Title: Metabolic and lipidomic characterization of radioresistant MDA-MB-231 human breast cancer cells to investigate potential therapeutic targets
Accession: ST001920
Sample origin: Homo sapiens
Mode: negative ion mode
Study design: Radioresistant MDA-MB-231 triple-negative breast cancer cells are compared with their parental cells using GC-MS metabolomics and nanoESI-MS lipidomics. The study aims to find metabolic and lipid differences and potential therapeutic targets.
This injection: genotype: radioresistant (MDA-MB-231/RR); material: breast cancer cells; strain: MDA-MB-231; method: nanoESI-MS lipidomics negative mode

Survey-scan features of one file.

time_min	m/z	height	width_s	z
0.12	888.7	3.3e3	3	-
0.12	1061.8	3.2e3	11	-
0.12	1068.8	2.8e3	5	1
0.12	538.4	6.1e3	2	-
0.12	810.6	4.2e3	3	1
0.12	630.3	3.8e3	4	-
0.12	720.6	2.8e3	5	-
0.12	634.4	2.7e3	4	-
0.13	632.1	4.4e3	7	-
0.13	758.5	3.6e3	1	-
0.13	539.1	6.6e3	5	-
0.13	560.0	4.8e3	9	-
0.13	861.7	4.3e3	2	-
0.13	774.6	3.7e3	5	-
0.13	1063.6	3.3e3	3	-
0.13	576.4	3.2e3	3	-
0.13	1090.4	3.0e3	2	-
0.13	776.7	2.9e3	1	-
0.13	644.2	2.7e3	4	-
0.13	511.3	4.2e3	1	-
0.13	1067.0	3.8e3	4	-
0.13	1114.3	2.7e3	3	-
0.13	536.2	7.2e3	9	-
0.13	885.3	5.8e3	1	1
0.13	560.3	4.8e3	4	-
0.13	569.1	3.3e3	7	-
0.13	512.1	3.2e3	7	-
0.13	1087.8	3.0e3	3	-
0.13	834.6	3.0e3	2	-
0.13	1031.6	2.8e3	2	-
0.13	1090.1	2.8e3	1	-
0.13	636.5	2.6e3	5	-
0.13	625.5	2.6e3	1	-
0.13	567.3	4.0e3	1	-
0.13	1063.1	2.7e3	5	-
0.14	552.2	3.9e3	4	-
0.14	510.2	3.2e3	7	-
0.14	771.7	2.9e3	4	1
0.14	588.3	4.4e3	1	-
0.14	593.2	3.7e3	9	-
